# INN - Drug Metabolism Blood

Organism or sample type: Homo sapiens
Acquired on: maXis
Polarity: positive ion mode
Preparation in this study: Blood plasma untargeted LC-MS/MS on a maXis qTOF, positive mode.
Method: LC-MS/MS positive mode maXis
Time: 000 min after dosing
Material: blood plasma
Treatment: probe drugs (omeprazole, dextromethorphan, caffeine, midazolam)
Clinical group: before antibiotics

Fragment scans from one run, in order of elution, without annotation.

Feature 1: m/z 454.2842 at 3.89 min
Strong (over 33%): 454.2813
Medium (8 to 33%): 103.0730; 117.0521; 149.1078; 150.0917; 160.1082; 161.0948; 161.1207; 176.1132; 191.1282; 371.1428; 374.9785; 413.7451; 443.9897
Weak (up to 8%): 101.0609; 205.1553; 221.1465; 271.1963; 298.9036; 375.7138; 406.2264; 439.3502

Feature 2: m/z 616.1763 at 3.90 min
Strong (over 33%): 616.1793
Medium (8 to 33%): 557.1698
Weak (up to 8%): 87.0445; 101.0636; 133.0862; 166.0918; 233.0666; 269.9403; 274.9307; 497.0596; 498.1510; 499.1476; 520.0460; 539.9996; 555.1674; 558.1601; 559.1724; 572.0155; 573.0212; 593.7681; 614.1893; 614.3546

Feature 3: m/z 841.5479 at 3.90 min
Strong (over 33%): 841.5474
Medium (8 to 33%): 129.1041; 159.0923; 837.0482
Weak (up to 8%): 185.1687; 342.2897; 498.2528; 498.8024; 499.3055; 577.2707; 594.8674; 682.8602; 706.2636; 724.1539; 791.4684; 801.5432; 805.2359; 819.4401; 831.6016; 832.8084; 833.8435; 839.9127

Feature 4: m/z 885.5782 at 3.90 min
Strong (over 33%): 885.5753
Medium (8 to 33%): 86.0967; 130.0649; 880.2155; 883.5236
Weak (up to 8%): 626.3471; 764.3300; 797.4815; 812.4231; 853.5170; 857.4491; 860.5229; 861.7752; 866.2302; 871.6308; 873.9115; 875.1302; 881.6945; 882.0076; 882.5027; 882.8497; 883.2335

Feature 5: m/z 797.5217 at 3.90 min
Strong (over 33%): 797.5204
Medium (8 to 33%): 217.0870; 753.4326; 775.2943
Weak (up to 8%): 84.0457; 141.1038; 159.1000; 243.1273; 280.1302; 367.6858; 379.1918; 554.9763; 568.3029; 581.2900; 620.8050; 654.3259; 668.6417; 670.2368; 685.9343; 737.0756; 773.1689; 794.2082

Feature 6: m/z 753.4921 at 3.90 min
Strong (over 33%): 753.4943
Medium (8 to 33%): 120.0831; 318.1492; 694.6716; 715.0306; 737.6921; 746.2205
Weak (up to 8%): 199.1100; 253.1363; 255.1071; 314.1188; 382.2512; 509.0815; 524.2774; 535.3220; 575.7705; 616.1923; 617.1701; 624.0134; 673.6289; 702.6146; 711.3632

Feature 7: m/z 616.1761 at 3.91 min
Strong (over 33%): 616.1757
Medium (8 to 33%): 557.1616; 614.1839
Weak (up to 8%): 87.1003; 131.0696; 147.1076; 191.1367; 354.9390; 476.0009; 496.1548; 498.1466; 499.1514; 540.0126; 543.1346; 555.1703; 558.1644; 559.1710; 573.1636; 579.5786; 599.9473

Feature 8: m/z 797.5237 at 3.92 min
Strong (over 33%): 99.0444; 120.0833; 170.1048; 203.0624; 209.0943; 217.0867; 281.1172; 299.2122; 369.4574; 564.9677; 594.3019; 707.5861; 727.0330; 740.7297; 747.9525; 749.9577; 757.2642; 774.9764; 776.7389; 789.8126; 793.9319; 794.1780

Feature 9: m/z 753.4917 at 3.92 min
Strong (over 33%): 753.4912
Medium (8 to 33%): 120.0819; 716.7274
Weak (up to 8%): 166.0647; 166.1667; 167.0966; 180.1056; 181.0679; 183.1164; 217.0875; 227.1415; 345.1625; 477.7283; 500.2826; 507.1976; 526.2527; 527.2748; 594.3314; 688.4370; 704.1555; 730.3476; 750.4910

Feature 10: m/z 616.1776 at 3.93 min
Strong (over 33%): 616.1760
Medium (8 to 33%): 557.1630; 558.1641
Weak (up to 8%): 89.0620; 201.1293; 329.9639; 335.2192; 468.1162; 497.1554; 498.1496; 499.1552; 540.0007; 543.1516; 555.1726; 556.1724; 559.1736; 566.2125; 614.1846

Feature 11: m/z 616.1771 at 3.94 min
Strong (over 33%): 616.1766
Medium (8 to 33%): 498.1520; 557.1635
Weak (up to 8%): 133.0876; 393.9660; 499.1534; 544.1531; 555.1697; 556.1733; 558.1651; 559.1642; 614.1795

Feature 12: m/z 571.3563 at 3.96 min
Strong (over 33%): 571.3545
Medium (8 to 33%): 103.0760
Weak (up to 8%): 89.0626; 101.0961; 147.1020; 161.1206; 201.0580; 205.1524; 237.0669; 249.1692; 271.1852; 275.1673; 286.1404; 293.1949; 333.1780; 421.2197; 423.7297; 442.0197; 493.3305; 517.3596; 549.1711; 568.8687

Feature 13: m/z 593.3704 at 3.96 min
Strong (over 33%): 593.3664
Medium (8 to 33%): 308.1258
Weak (up to 8%): 89.0610; 93.9697; 101.0599; 103.0761; 133.0869; 191.1322; 198.1326; 209.1290; 213.1089; 241.1438; 309.1326; 310.1363; 350.1837; 409.9737; 427.1958; 473.8466; 540.3855; 551.7337; 557.3303; 582.3345

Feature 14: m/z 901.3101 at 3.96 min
Strong (over 33%): 616.1772
Medium (8 to 33%): 557.1628; 617.1815; 844.9733; 847.4648; 884.8383; 897.6038; 899.5544
Weak (up to 8%): 120.0804; 614.1904; 615.1850; 618.1661; 695.3538; 766.5276; 857.4419; 872.6608; 884.3372; 885.7744; 886.6570; 898.4470; 899.1749; 901.3187

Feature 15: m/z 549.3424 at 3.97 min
Strong (over 33%): 549.3443
Medium (8 to 33%): 103.0764
Weak (up to 8%): 89.0581; 131.0685; 133.0903; 145.1253; 147.1054; 161.1172; 180.1072; 183.1335; 190.1242; 191.1303; 198.1356; 205.1544; 227.1237; 227.1696; 240.0300; 370.2646; 529.2051; 530.1996; 546.8347; 547.3451

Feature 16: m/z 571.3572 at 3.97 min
Strong (over 33%): 571.3557
Weak (up to 8%): 81.0296; 89.0610; 119.0656; 133.0851; 143.1109; 147.1082; 171.1028; 187.1141; 201.1283; 263.1798; 278.1942; 310.2077; 328.9741; 389.1814; 396.3154; 401.0380; 439.3020; 524.2479; 535.2169; 549.3290; 568.3474

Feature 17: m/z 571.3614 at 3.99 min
Strong (over 33%): 571.3581
Weak (up to 8%): 89.0601; 95.0875; 103.0757; 134.0857; 147.1034; 158.0970; 159.0978; 161.1203; 177.1104; 213.0996; 219.1591; 267.1755; 304.1880; 320.1733; 344.1664; 361.0307; 454.2833; 468.4832; 475.3048; 504.0787; 568.8245

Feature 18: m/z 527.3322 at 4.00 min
Strong (over 33%): 527.3284
Medium (8 to 33%): 89.0597; 133.0865; 147.1030
Weak (up to 8%): 83.0219; 90.0705; 103.0713; 131.0887; 143.0866; 148.0415; 191.1281; 198.9662; 205.1440; 216.1355; 227.1601; 398.8009; 414.9440; 447.3298; 524.3151; 524.6511; 525.2183; 525.3209

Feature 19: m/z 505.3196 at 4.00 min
Strong (over 33%): 505.3174
Weak (up to 8%): 89.0581; 101.0811; 103.0745; 117.0562; 123.0926; 138.0972; 145.1254; 147.1019; 165.1040; 172.1104; 175.1363; 199.0199; 215.1115; 259.9941; 294.1399; 470.3055; 479.2567; 496.7085; 498.3090; 502.3024; 502.7887

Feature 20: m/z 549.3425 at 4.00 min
Strong (over 33%): 549.3429
Medium (8 to 33%): 133.0867
Weak (up to 8%): 117.0897; 158.0964; 184.1191; 187.1164; 191.1290; 199.0726; 218.8999; 227.1217; 238.1497; 249.2219; 282.1713; 350.1561; 449.2181; 466.0618; 479.9811; 483.9105; 486.5488; 513.3080; 527.2495; 547.3625

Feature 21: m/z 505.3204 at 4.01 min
Strong (over 33%): 505.3169
Medium (8 to 33%): 89.0601
Weak (up to 8%): 101.0604; 116.0862; 147.1017; 149.1000; 158.0903; 169.0487; 177.1123; 190.7814; 191.1236; 235.1588; 238.1336; 261.1208; 318.2371; 331.2646; 344.1951; 373.9975; 423.2004; 465.1399; 502.3057; 503.3108

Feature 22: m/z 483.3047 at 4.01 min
Strong (over 33%): 483.3011
Medium (8 to 33%): 89.0569; 103.0741; 147.1016; 249.1711
Weak (up to 8%): 101.0597; 104.0793; 144.0625; 179.1354; 186.1226; 187.0917; 191.1296; 250.1685; 287.1209; 289.9438; 440.1567; 441.2042; 460.4589; 461.2786; 480.2933; 481.2802; 481.3053

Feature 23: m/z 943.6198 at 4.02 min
Strong (over 33%): 943.6163
Medium (8 to 33%): 936.8589
Weak (up to 8%): 86.0960; 129.1031; 136.0742; 138.0567; 204.0852; 226.1561; 546.2626; 806.0704; 818.6277; 860.9933; 887.6113; 891.0388; 901.1915; 914.1181; 918.2801; 919.0157; 932.8152; 933.5209; 941.6074; 941.8374

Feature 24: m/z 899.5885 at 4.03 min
Strong (over 33%): 899.5906
Medium (8 to 33%): 120.0825; 616.1777; 895.5373
Weak (up to 8%): 136.0763; 168.0668; 169.1358; 280.1272; 672.1749; 705.3513; 774.2203; 816.3699; 833.9750; 835.0645; 877.0907; 884.9601; 888.8826; 889.2426; 896.0726; 896.3309; 896.8914; 897.1246

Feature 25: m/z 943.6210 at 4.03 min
Strong (over 33%): 943.6137
Medium (8 to 33%): 136.0773; 917.7393; 930.1229; 936.6641
Weak (up to 8%): 129.1025; 409.2867; 617.1940; 693.0807; 763.8195; 778.9691; 879.6710; 910.1143; 914.4601; 917.2883; 917.8145; 924.9570; 930.6309; 933.3167; 933.6214; 936.3954; 941.7451

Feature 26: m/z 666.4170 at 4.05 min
Strong (over 33%): 666.4171
Medium (8 to 33%): 438.2030; 664.4178
Weak (up to 8%): 89.0628; 110.0673; 133.0854; 134.0874; 153.1055; 159.1022; 169.1346; 177.1165; 205.8618; 209.1293; 220.1680; 255.1676; 279.1853; 318.9583; 527.2671; 531.2284; 622.0288; 636.3840; 663.4235

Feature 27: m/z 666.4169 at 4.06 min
Strong (over 33%): 666.4167
Medium (8 to 33%): 133.0880; 147.1001; 663.4130; 664.4370
Weak (up to 8%): 131.1072; 180.1089; 188.9667; 231.1448; 259.8310; 269.1627; 298.8443; 324.8924; 353.0204; 479.2902; 483.8412; 560.2610; 563.2016; 565.9808; 569.6382; 622.0168; 630.9143

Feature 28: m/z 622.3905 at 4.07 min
Strong (over 33%): 540.0061; 622.3898
Medium (8 to 33%): 475.9954; 477.9878
Weak (up to 8%): 89.0608; 147.1023; 269.9359; 287.9606; 290.9260; 307.9480; 331.9625; 393.9654; 415.9704; 541.0070; 558.0234; 620.4073

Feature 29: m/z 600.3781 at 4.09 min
Strong (over 33%): 600.3749
Weak (up to 8%): 87.0792; 88.0817; 133.0870; 140.0977; 161.1156; 162.0674; 177.1128; 178.1146; 186.1179; 198.1410; 249.1719; 285.1703; 295.1210; 295.1527; 371.7285; 384.0930; 416.2019; 423.3115; 505.1553; 548.0227; 550.3114

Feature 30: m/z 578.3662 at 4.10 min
Strong (over 33%): 578.3640
Weak (up to 8%): 89.0597; 103.0737; 125.0891; 131.0881; 147.1042; 175.1243; 184.1234; 191.1282; 204.1428; 216.1355; 256.1914; 274.1560; 286.2034; 291.2014; 337.2278; 391.4794; 399.9436; 473.0918; 505.3333; 575.3710; 576.3828

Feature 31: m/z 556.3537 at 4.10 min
Strong (over 33%): 556.3504
Medium (8 to 33%): 103.0756
Weak (up to 8%): 87.0803; 90.0654; 99.0767; 108.0657; 147.1006; 162.9027; 166.9971; 167.1166; 173.9615; 181.1066; 198.1357; 205.1438; 213.1185; 235.2045; 252.1681; 371.6833; 429.1842; 443.7665; 495.1052; 538.2980

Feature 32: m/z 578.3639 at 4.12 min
Strong (over 33%): 578.3643
Weak (up to 8%): 87.0828; 89.0597; 103.0772; 133.0880; 163.1520; 191.1286; 194.1193; 205.1485; 223.1711; 229.7995; 267.1735; 334.3275; 351.2254; 367.3403; 382.2569; 393.2819; 442.2460; 500.3262; 524.9846; 540.1038; 575.3303

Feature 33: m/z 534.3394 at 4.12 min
Strong (over 33%): 534.3410
Medium (8 to 33%): 103.0723; 115.0792; 355.1819; 531.2220
Weak (up to 8%): 89.0591; 117.0779; 154.1095; 157.0590; 194.1225; 213.1120; 248.0023; 263.1943; 267.1813; 445.2818; 453.7838; 487.1634; 531.2535; 531.3195; 532.2228; 532.3429; 532.8301

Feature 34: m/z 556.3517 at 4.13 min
Strong (over 33%): 556.3517
Weak (up to 8%): 89.0606; 103.0800; 127.1101; 133.0724; 133.0901; 147.1005; 176.1192; 178.0031; 191.1257; 205.1450; 216.1380; 230.1544; 234.9981; 301.1020; 313.8643; 357.2721; 433.8662; 518.3275; 541.4376; 545.3624; 554.6786

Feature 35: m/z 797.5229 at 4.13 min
Strong (over 33%): 797.5221
Medium (8 to 33%): 786.6699
Weak (up to 8%): 120.0835; 132.0798; 134.0905; 151.0860; 159.0878; 181.0981; 185.1675; 378.1685; 412.2746; 418.2380; 428.2746; 439.7817; 550.2951; 675.3845; 680.6609; 708.1123; 733.3821; 750.4410; 751.9510; 795.5461

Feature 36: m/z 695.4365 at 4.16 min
Strong (over 33%): 695.4352
Medium (8 to 33%): 133.0885; 147.1023; 205.1471; 449.0192; 542.2851; 605.1825; 693.4429
Weak (up to 8%): 89.0616; 158.0921; 192.1365; 225.1085; 271.1903; 308.7179; 377.2199; 395.2575; 475.2935; 494.3051; 502.5646; 534.6725; 536.1071; 647.1838

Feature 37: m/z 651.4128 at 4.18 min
Strong (over 33%): 651.4083
Weak (up to 8%): 89.0584; 133.0593; 133.0840; 145.1103; 147.1020; 169.1153; 183.1342; 189.1125; 216.1691; 219.1635; 231.1081; 238.1479; 249.1785; 285.2044; 473.2281; 573.4098; 600.5411; 607.3578; 612.1487; 614.1513; 649.4340

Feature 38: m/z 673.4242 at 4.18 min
Strong (over 33%): 673.4231
Weak (up to 8%): 133.0847; 177.1161; 205.1478; 214.1981; 217.1005; 255.2123; 263.0079; 293.1883; 358.3708; 364.2186; 453.2704; 473.1469; 480.4377; 480.4713; 589.2374; 591.1555; 601.1259; 611.1552; 625.1865; 657.2178; 670.9318

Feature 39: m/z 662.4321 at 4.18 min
Strong (over 33%): 87.0822; 89.0589; 103.0393; 133.0919; 147.1027; 162.1233; 187.1159; 190.1220; 205.1483; 221.1419; 361.2801; 509.2489; 546.2432; 551.3475; 581.3160; 613.9980; 635.9559; 637.7585; 658.8907; 659.3942; 659.8930; 660.3821

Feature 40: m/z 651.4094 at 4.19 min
Strong (over 33%): 651.4132
Weak (up to 8%): 89.0597; 103.0766; 133.0889; 134.0932; 147.1056; 150.0955; 158.0941; 161.0835; 174.1315; 175.0256; 179.1251; 185.1628; 193.1339; 270.9437; 278.2058; 329.1101; 397.9764; 520.3003; 554.8903; 635.4094; 648.4020

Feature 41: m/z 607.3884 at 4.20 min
Strong (over 33%): 607.3832
Weak (up to 8%): 89.0601; 103.0755; 124.0834; 133.0844; 134.0937; 147.1028; 165.1040; 207.1694; 219.1242; 233.1420; 233.1812; 252.1683; 256.2467; 281.0726; 307.9887; 309.2006; 327.0789; 350.2146; 395.2721; 590.2169; 605.3779

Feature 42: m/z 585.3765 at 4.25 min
Strong (over 33%): 585.3718
Medium (8 to 33%): 103.0764
Weak (up to 8%): 117.0561; 165.1026; 167.1142; 172.1100; 191.1308; 224.1199; 236.1593; 297.1308; 321.0031; 346.1543; 349.1526; 401.6889; 477.3253; 479.1932; 486.8083; 497.2002; 505.4397; 522.1691; 571.2464; 583.2445

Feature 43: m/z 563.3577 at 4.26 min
Strong (over 33%): 563.3572
Weak (up to 8%): 103.0750; 105.0702; 115.0782; 117.0935; 131.1093; 133.0857; 165.1028; 177.1284; 189.1563; 191.1221; 215.1485; 217.1216; 245.1584; 293.1342; 317.2163; 367.2654; 370.2062; 431.9959; 503.1778; 503.2214; 560.3477

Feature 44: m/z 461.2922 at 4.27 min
Strong (over 33%): 461.2954
Medium (8 to 33%): 101.0789; 147.0966; 203.1498; 216.1338; 225.1321; 227.1412; 270.1169; 287.2137; 324.8728; 373.8168; 459.2703
Weak (up to 8%): 172.1091; 191.0920; 218.1965; 234.0903; 269.2434; 289.2241; 311.2063; 333.8348; 374.8376; 417.3111

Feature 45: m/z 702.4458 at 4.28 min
Strong (over 33%): 702.4453
Medium (8 to 33%): 133.0851; 147.0999; 644.0140; 666.9068
Weak (up to 8%): 89.0621; 103.0750; 155.1139; 165.0964; 177.1152; 194.1253; 205.1031; 342.1291; 371.1818; 461.2832; 519.3076; 576.7520; 618.4764; 637.3641; 649.7951; 666.4062; 700.4796

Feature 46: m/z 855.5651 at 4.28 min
Strong (over 33%): 855.5613
Medium (8 to 33%): 841.6020; 845.3689
Weak (up to 8%): 102.0580; 201.1140; 209.0963; 245.0782; 282.1769; 404.1848; 500.2774; 631.7164; 728.7197; 742.8627; 746.5052; 758.4879; 813.8312; 814.0583; 826.4012; 833.6750; 847.1779; 847.9033; 852.4860

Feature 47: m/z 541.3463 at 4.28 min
Strong (over 33%): 541.3472
Medium (8 to 33%): 133.0863; 147.1057; 184.0728
Weak (up to 8%): 87.0442; 89.0564; 102.0998; 103.0745; 223.1332; 249.0238; 251.1859; 261.1385; 263.1808; 295.1562; 296.1962; 389.3271; 418.2054; 458.4731; 480.7019; 535.3364; 538.3124; 539.3328

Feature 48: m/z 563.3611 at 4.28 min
Strong (over 33%): 563.3593
Medium (8 to 33%): 172.1131; 205.1449
Weak (up to 8%): 89.0564; 133.0887; 141.9974; 175.1314; 238.9980; 243.1156; 247.1489; 285.0214; 285.2459; 297.1889; 447.3681; 480.9992; 487.2613; 499.3564; 526.1650; 546.1681; 546.5763; 560.0161; 561.3845

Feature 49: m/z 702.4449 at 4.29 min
Strong (over 33%): 702.4440
Medium (8 to 33%): 133.0880; 434.2450; 644.0076; 699.9653
Weak (up to 8%): 103.0770; 104.0804; 115.1143; 127.0900; 201.1190; 245.0820; 280.1989; 280.6896; 345.9875; 349.1943; 391.2801; 412.9153; 426.2793; 553.4881; 622.1563; 648.4512; 700.9269

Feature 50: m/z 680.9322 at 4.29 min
Strong (over 33%): 680.9292
Weak (up to 8%): 85.0645; 89.0552; 117.0914; 137.0920; 191.1286; 196.1247; 245.0630; 249.1817; 360.2202; 402.4094; 427.1432; 544.3432; 547.3474; 622.0234; 623.3541; 637.6816; 642.6834; 644.4053; 650.0507; 678.9697; 679.4220

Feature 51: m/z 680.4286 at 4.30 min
Strong (over 33%): 680.4300
Medium (8 to 33%): 133.0849; 177.1161
Weak (up to 8%): 89.0614; 131.1042; 136.0800; 161.1164; 191.1279; 220.1479; 227.1188; 275.1761; 282.1716; 362.2794; 374.7086; 466.1998; 584.2907; 592.6473; 612.4349; 677.2777; 677.3830; 677.4299; 677.9309

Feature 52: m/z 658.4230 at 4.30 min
Strong (over 33%): 658.4188
Weak (up to 8%): 131.0748; 133.0923; 147.1035; 178.1068; 186.1297; 192.0751; 203.1300; 206.1568; 234.1702; 268.1723; 277.1942; 278.1898; 294.2117; 351.2433; 426.2772; 497.1921; 551.3406; 586.7421; 616.1512; 654.0757; 656.4304

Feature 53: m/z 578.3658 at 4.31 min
Strong (over 33%): 578.3633
Medium (8 to 33%): 145.1266
Weak (up to 8%): 90.9765; 99.0432; 101.0867; 116.0839; 132.9913; 147.1009; 161.1075; 177.1223; 184.8923; 239.1503; 243.1603; 245.0819; 260.1599; 311.2096; 315.8554; 353.1948; 453.8190; 482.0168; 540.2913; 576.3998

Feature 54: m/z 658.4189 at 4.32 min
Strong (over 33%): 658.4194
Weak (up to 8%): 89.0588; 133.0851; 147.1067; 180.1009; 191.1348; 198.1400; 205.1448; 216.1364; 271.1570; 322.1930; 351.2569; 383.7305; 557.1661; 595.1121; 599.1049; 599.2632; 609.1567; 616.1844; 621.3866; 639.3639; 640.6216

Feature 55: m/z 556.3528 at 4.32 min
Strong (over 33%): 556.3502
Medium (8 to 33%): 554.3426
Weak (up to 8%): 100.0821; 117.0935; 129.0882; 133.0875; 145.0846; 147.1016; 161.0791; 180.1028; 227.1582; 230.1559; 240.1161; 245.2252; 291.2373; 358.2433; 393.3378; 447.5123; 495.2563; 498.2755; 535.0972; 553.6481

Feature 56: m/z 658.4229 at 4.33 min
Strong (over 33%): 658.4220
Medium (8 to 33%): 89.0601
Weak (up to 8%): 103.0765; 125.0210; 143.0862; 147.1023; 147.1508; 161.1245; 172.9762; 192.1300; 201.1229; 227.1683; 230.1558; 281.1872; 289.8520; 337.2279; 347.1779; 479.2778; 564.3655; 616.1792; 616.2141; 625.3077

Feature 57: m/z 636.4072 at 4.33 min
Strong (over 33%): 636.4066
Weak (up to 8%): 87.0474; 88.0438; 101.0595; 104.0825; 147.1026; 151.0877; 161.1162; 165.1006; 177.1113; 191.1300; 208.1455; 267.1662; 271.1541; 337.6784; 473.2151; 521.3255; 569.0240; 574.7750; 579.3466; 600.0774; 633.9355

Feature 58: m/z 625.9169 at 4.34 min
Strong (over 33%): 622.0323; 623.0308
Medium (8 to 33%): 89.0615; 541.0033; 622.8823; 623.3749; 624.0299
Weak (up to 8%): 101.0607; 103.0755; 117.0924; 158.0960; 169.9524; 172.1101; 250.1752; 281.1867; 333.2259; 347.2083; 479.9953; 545.9604; 559.0264; 561.9960; 622.3885

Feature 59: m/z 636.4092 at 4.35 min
Strong (over 33%): 636.4034
Weak (up to 8%): 89.0584; 101.0976; 103.0756; 117.0928; 133.0902; 177.1146; 191.1261; 201.1134; 259.1755; 387.2363; 409.3065; 460.3152; 477.1185; 478.3418; 481.2395; 509.8106; 525.6304; 527.0241; 535.2954; 584.3953; 600.8900

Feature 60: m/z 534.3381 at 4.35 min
Strong (over 33%): 534.3397
Medium (8 to 33%): 89.0613; 235.1588; 531.3254
Weak (up to 8%): 101.0996; 133.0855; 150.0956; 173.1236; 235.8889; 257.1617; 312.1705; 336.9420; 348.0733; 353.2231; 355.2317; 420.7700; 466.7960; 475.2967; 510.1095; 530.2910; 532.2351; 532.3123
